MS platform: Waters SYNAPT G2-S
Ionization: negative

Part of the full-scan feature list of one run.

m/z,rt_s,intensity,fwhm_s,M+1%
146.081,73,1.8e3,4,-
170.082,73,1.6e3,3,-
158.925,73,1.3e3,10,-
355.066,73,8.0e2,16,-
343.915,73,7.4e2,21,-
363.088,73,6.9e2,3,-
432.124,73,6.4e2,9,-
279.017,73,5.6e2,12,-
451.145,73,5.1e2,6,-
168.029,73,3.7e2,14,-
346.945,73,2.6e2,8,-
162.022,74,4.6e3,6,-
222.991,74,4.1e3,4,-
172.061,74,1.9e3,4,-
519.099,74,1.3e3,3,-
511.123,74,1.3e3,5,-
230.066,74,1.2e3,5,-
472.069,74,1.0e3,6,-
231.098,74,9.7e2,3,-
257.076,74,9.5e2,5,-
338.049,74,8.9e2,16,-
298.952,74,8.6e2,6,-
338.908,74,7.0e2,7,-
365.155,74,6.2e2,4,-
276.108,74,6.0e2,10,-
400.129,74,5.7e2,4,-
543.916,74,4.9e2,11,-
757.132,74,4.5e2,4,-
173.045,74,3.7e2,17,-
435.077,74,3.7e2,6,-
220.976,74,3.2e2,7,-
151.040,74,3.2e2,10,-
148.051,74,3.2e2,4,-
196.025,74,2.6e2,10,-
165.021,75,4.6e3,5,-
167.034,75,4.1e3,4,-
320.935,75,4.1e3,7,10
336.908,75,3.9e3,7,-
277.002,75,2.3e3,3,-
191.055,75,1.5e3,3,-
343.067,75,1.4e3,4,-
233.060,75,1.4e3,6,-
217.988,75,9.2e2,9,-
259.093,75,8.8e2,6,-
148.973,75,6.7e2,5,-
145.050,75,6.1e2,4,-
202.965,75,5.3e2,10,-
212.055,75,5.2e2,4,-
103.003,75,4.8e2,7,-
124.016,75,4.4e2,9,-
328.066,75,4.2e2,4,-
202.071,76,4.1e3,6,-
101.023,76,2.6e3,5,-
117.055,76,2.5e3,7,-
243.098,76,2.5e3,4,-
184.061,76,2.2e3,6,-
345.080,76,1.8e3,6,-
139.039,76,1.4e3,7,-
470.093,76,1.2e3,6,-
459.961,76,1.1e3,7,-
183.027,76,7.7e2,9,-
323.096,76,7.0e2,7,-
158.081,76,6.9e2,5,-
614.242,76,6.3e2,6,-
262.000,76,6.1e2,7,-
123.008,76,5.4e2,6,-
140.070,76,4.6e2,5,-
429.033,76,4.4e2,8,-
100.048,76,4.1e2,6,-
154.050,76,3.4e2,9,-
234.007,77,4.7e3,4,-
231.991,77,3.3e3,5,-
147.011,77,1.1e3,5,-
295.129,77,8.7e2,6,-
298.954,77,6.3e2,5,-
187.006,77,6.3e2,5,-
281.027,79,3.4e3,4,-
303.028,79,1.6e3,7,-
232.028,79,1.6e3,4,-
179.034,79,1.5e3,5,-
369.006,79,1.5e3,6,-
250.038,79,1.5e3,6,-
187.024,79,1.1e3,5,-
340.066,79,4.9e2,6,-
471.927,80,1.4e3,5,-
147.066,80,1.3e3,7,-
114.092,80,7.6e2,7,-
186.076,81,4.9e3,7,-
142.086,81,1.8e3,5,-
283.067,81,1.5e3,3,19
402.071,81,1.2e3,6,-
248.969,81,1.2e3,5,-
512.067,81,9.7e2,14,-
340.009,81,7.8e2,3,-
218.013,81,7.4e2,4,-
359.073,81,3.4e2,10,-
273.062,81,2.6e2,6,-
108.045,82,4.1e3,3,-
324.072,82,3.0e3,5,-
169.013,82,5.4e2,5,-
252.054,83,4.5e3,3,-
155.034,83,1.5e3,4,-
663.129,83,9.6e2,5,-
341.048,83,8.9e2,4,-
456.045,83,4.9e2,3,-
331.065,83,4.5e2,5,-
394.077,83,3.3e2,7,-
137.023,83,3.0e2,20,-
326.051,84,3.3e3,3,-
230.012,84,1.5e3,4,-
145.050,84,9.7e2,5,-
269.125,84,9.1e2,5,-
213.088,84,8.6e2,4,-
402.050,84,4.7e2,5,-
481.071,84,4.3e2,6,-
515.062,84,4.1e2,4,-
249.007,84,3.3e2,10,-
144.066,85,2.9e3,4,-
200.092,85,2.4e3,3,-
171.114,85,8.2e2,4,-
202.017,85,7.2e2,6,-
338.052,85,6.6e2,12,-
481.099,85,6.0e2,5,-
100.076,85,5.7e2,9,-
531.035,85,3.8e2,4,-
432.983,86,2.6e3,4,-
170.045,86,2.1e3,5,-
126.055,86,1.7e3,4,-
210.038,86,1.2e3,7,-
278.070,86,1.1e3,7,19
251.069,86,1.0e3,3,-
267.065,86,6.4e2,3,-
418.012,86,4.5e2,3,-
249.061,86,3.8e2,4,-
431.110,86,3.7e2,7,-
417.101,86,3.6e2,9,-
340.067,87,3.7e3,6,-
205.071,87,2.1e3,6,-
246.005,87,2.1e3,4,-
290.087,87,1.8e3,7,-
305.044,87,1.7e3,5,-
172.097,87,1.6e3,7,-
241.082,87,1.6e3,5,-
250.038,87,1.6e3,3,-
327.130,87,1.5e3,7,-
398.144,87,1.2e3,7,-
241.046,87,9.6e2,7,-
259.093,87,9.5e2,6,-
261.054,87,8.8e2,5,-
187.060,87,8.2e2,8,-
238.074,87,6.3e2,8,-
233.012,87,5.4e2,8,-
332.091,87,5.2e2,8,-
179.055,87,4.9e2,7,-
363.092,87,4.3e2,14,-
130.087,87,2.8e2,10,-
344.097,88,2.9e3,6,-
313.056,88,2.4e3,4,-
232.028,88,2.1e3,7,-
409.124,88,2.0e3,6,-
296.080,88,1.9e3,5,-
383.118,88,1.4e3,7,-
245.060,88,1.4e3,6,-
387.092,88,1.1e3,5,-
303.072,88,8.1e2,7,-
197.092,88,5.0e2,6,-
317.048,88,4.4e2,12,-
541.079,88,3.7e2,5,-
485.089,90,1.8e3,4,-
286.093,90,1.2e3,6,-
465.115,90,1.1e3,6,-
519.097,90,9.3e2,7,-
276.107,90,8.4e2,4,-
153.018,90,6.3e2,7,-
285.052,90,4.4e2,8,-
272.991,90,2.5e2,13,-
213.087,91,4.5e3,5,-
490.113,91,3.6e3,3,33
219.077,91,2.0e3,3,-
135.044,91,1.9e3,8,-
330.077,91,1.3e3,3,-
278.998,91,9.1e2,7,-
556.945,91,8.5e2,4,-
540.971,91,8.1e2,4,-
508.121,91,5.3e2,8,-
345.129,91,5.0e2,3,-
302.085,91,5.0e2,8,-
311.037,91,4.0e2,8,-
171.077,91,3.6e2,8,-
339.032,91,3.4e2,6,-
173.082,91,3.1e2,4,-
133.030,91,3.0e2,8,-
120.012,92,3.9e3,4,-
192.981,92,2.1e3,4,-
224.962,92,1.8e3,7,-
529.077,92,1.7e3,3,-
227.055,92,1.4e3,6,-
208.988,92,1.3e3,7,-
266.033,92,9.9e2,5,-
435.077,92,9.9e2,3,-
300.119,92,8.6e2,7,-
254.990,92,8.0e2,8,-
203.055,92,7.8e2,8,-
200.986,92,6.4e2,18,-
234.006,92,3.9e2,7,-
355.066,92,3.9e2,12,-
216.992,92,3.7e2,4,-
107.049,92,3.5e2,4,-
297.118,93,3.4e3,6,-
137.035,93,2.2e3,3,-
172.061,93,2.1e3,7,-
171.065,93,1.7e3,5,-
389.108,93,1.3e3,4,-
470.094,93,1.1e3,5,-
454.191,93,9.7e2,5,-
191.055,93,7.7e2,5,-
388.089,93,6.8e2,3,-
307.049,93,5.6e2,6,-
125.060,93,3.5e2,7,-
230.066,93,3.4e2,14,-
275.070,93,2.9e2,7,-
309.118,94,3.7e3,11,16
440.083,94,1.8e3,4,-
301.055,94,1.6e3,4,-
232.082,94,1.4e3,14,-
293.033,94,1.1e3,5,-
373.111,94,6.5e2,5,-
200.953,94,3.0e2,4,-
387.152,94,2.7e2,4,-
220.975,95,4.1e3,4,-
540.241,95,2.7e3,4,-
128.071,95,9.7e2,11,-
167.046,95,4.3e2,4,-
373.118,95,3.2e2,10,-
160.061,96,4.9e3,5,-
265.092,96,4.3e3,4,-
244.082,96,4.1e3,4,-
184.061,96,2.6e3,3,-
116.071,96,2.2e3,4,-
418.129,96,1.3e3,8,-
427.132,96,1.0e3,3,-
368.098,96,8.1e2,5,-
390.116,96,8.0e2,6,-
329.099,96,5.3e2,8,-
267.073,97,3.4e3,8,-
211.072,97,3.3e3,4,-
452.082,97,2.4e3,4,23
160.039,97,2.3e3,3,-
543.068,97,1.4e3,4,-
239.067,97,1.3e3,7,-
127.039,97,8.4e2,6,-
216.033,97,8.2e2,4,-
239.996,97,7.2e2,6,-
285.107,97,5.7e2,8,-
393.097,97,4.7e2,7,-
479.102,97,4.4e2,8,-
306.117,97,4.3e2,12,-
366.044,97,3.6e2,7,-
291.017,98,4.5e3,5,-
302.081,98,2.7e3,3,-
234.991,98,2.1e3,5,-
320.091,98,2.1e3,3,-
121.030,98,1.8e3,5,-
204.086,98,1.7e3,4,-
642.130,98,1.6e3,6,-
335.097,98,1.3e3,7,-
183.077,98,1.1e3,12,-
342.070,98,6.7e2,6,-
274.093,98,6.2e2,8,-
250.075,99,3.9e3,5,-
309.010,99,3.4e3,5,-
281.124,99,3.2e3,5,-
143.034,99,2.5e3,4,-
435.077,99,2.4e3,5,-
340.068,99,1.9e3,8,-
120.012,99,1.8e3,7,-
245.059,99,1.8e3,7,-
353.107,99,1.6e3,5,-
319.062,99,1.5e3,8,-
279.016,99,1.2e3,6,-
271.045,99,9.2e2,12,-
200.056,99,7.8e2,9,-
355.069,99,5.3e2,12,-
403.089,99,5.0e2,6,-
424.046,99,3.6e2,5,-
338.088,101,4.6e3,6,-
148.040,101,2.2e3,6,-
273.060,101,2.0e3,5,-
267.052,101,1.5e3,9,-
361.113,101,1.3e3,5,-
582.250,101,1.3e3,4,-
437.077,101,6.4e2,5,-
243.049,101,5.3e2,10,-
419.118,102,4.2e3,6,-
296.099,102,3.9e3,5,-
115.039,102,3.6e3,5,-
243.134,102,2.7e3,7,-
288.017,102,2.6e3,9,-
415.087,102,2.5e3,7,-
417.102,102,1.8e3,3,-
169.013,102,1.5e3,4,-
405.139,102,7.1e2,5,-
425.032,102,6.5e2,9,-
229.071,102,4.7e2,8,-
249.097,102,4.4e2,12,-
342.082,103,4.3e3,4,-
242.102,103,4.0e3,3,-
230.012,103,3.7e3,3,-
293.086,103,3.3e3,7,-
491.103,103,2.9e3,4,-
246.006,103,2.9e3,5,-
248.970,103,2.8e3,4,-
409.043,103,2.7e3,4,-
129.055,103,2.5e3,4,-
227.066,103,1.9e3,6,-
124.040,103,1.9e3,4,-
375.089,103,1.7e3,4,-
256.082,103,1.6e3,4,-
351.128,103,1.5e3,9,-
308.079,103,1.5e3,10,-
284.125,103,1.5e3,11,-
505.118,103,1.3e3,9,-
211.061,103,1.3e3,9,-
101.060,103,1.1e3,8,-
302.134,103,1.0e3,3,-
166.050,103,7.3e2,12,-
299.040,103,7.1e2,5,-
276.018,103,6.6e2,10,-
300.156,103,5.9e2,8,-
459.076,103,4.3e2,9,-
352.112,104,3.9e3,4,-
245.114,104,3.8e3,9,-
173.008,104,3.1e3,4,-
289.055,104,2.6e3,6,-
341.090,104,2.6e3,8,-
339.072,104,2.6e3,13,-
246.097,104,1.9e3,4,-
103.003,104,1.8e3,7,-
384.091,104,1.5e3,5,-
257.065,104,1.3e3,7,-
187.060,104,1.3e3,6,-
474.173,104,9.7e2,6,-
344.097,104,8.4e2,11,-
238.072,104,7.9e2,7,-
112.012,104,6.1e2,10,-
217.070,104,4.8e2,11,-
394.078,104,4.8e2,8,-
151.039,105,4.5e3,3,-
425.075,105,4.2e3,3,-
305.043,105,3.1e3,5,-
123.044,105,2.7e3,10,-
320.080,105,2.7e3,6,-
306.064,105,2.5e3,4,-
347.145,105,2.3e3,9,-
265.002,105,2.2e3,3,-
331.101,105,2.0e3,5,-
377.107,105,1.9e3,9,-
438.198,105,1.8e3,4,-
272.059,105,1.8e3,5,-
292.049,105,1.7e3,4,-
271.989,105,1.6e3,10,-
157.014,105,1.5e3,4,-
241.045,105,1.4e3,5,-
273.108,105,1.4e3,9,-
288.107,105,1.4e3,10,-
261.054,105,1.3e3,11,-
117.018,105,1.2e3,5,-
169.050,105,1.1e3,6,-
479.128,105,9.1e2,8,-
329.050,106,4.8e3,4,-
187.108,106,4.4e3,4,-
317.134,106,3.3e3,7,-
260.022,106,2.9e3,7,-
276.054,106,2.9e3,7,-
345.081,106,2.8e3,4,-
232.027,106,2.2e3,7,-
218.012,106,1.6e3,8,-
198.076,106,1.5e3,4,-
437.038,106,1.4e3,5,-
393.049,106,1.3e3,7,-
435.023,106,1.3e3,3,-
341.145,106,1.3e3,8,-
262.038,106,1.1e3,5,-
180.065,106,8.0e2,9,-
209.056,106,7.1e2,10,-
396.091,106,6.1e2,5,-
164.071,107,4.7e3,5,-
290.033,107,3.6e3,4,-
329.086,107,3.1e3,5,-
343.102,107,2.9e3,5,-
143.034,107,2.6e3,4,-
319.059,107,2.5e3,7,-
429.102,107,2.1e3,4,-
563.160,107,2.0e3,4,-
147.011,107,1.4e3,6,-
307.046,107,1.4e3,5,-
292.085,107,1.4e3,12,-
443.119,107,1.2e3,7,-
283.129,107,9.7e2,8,-
466.098,107,9.6e2,6,-
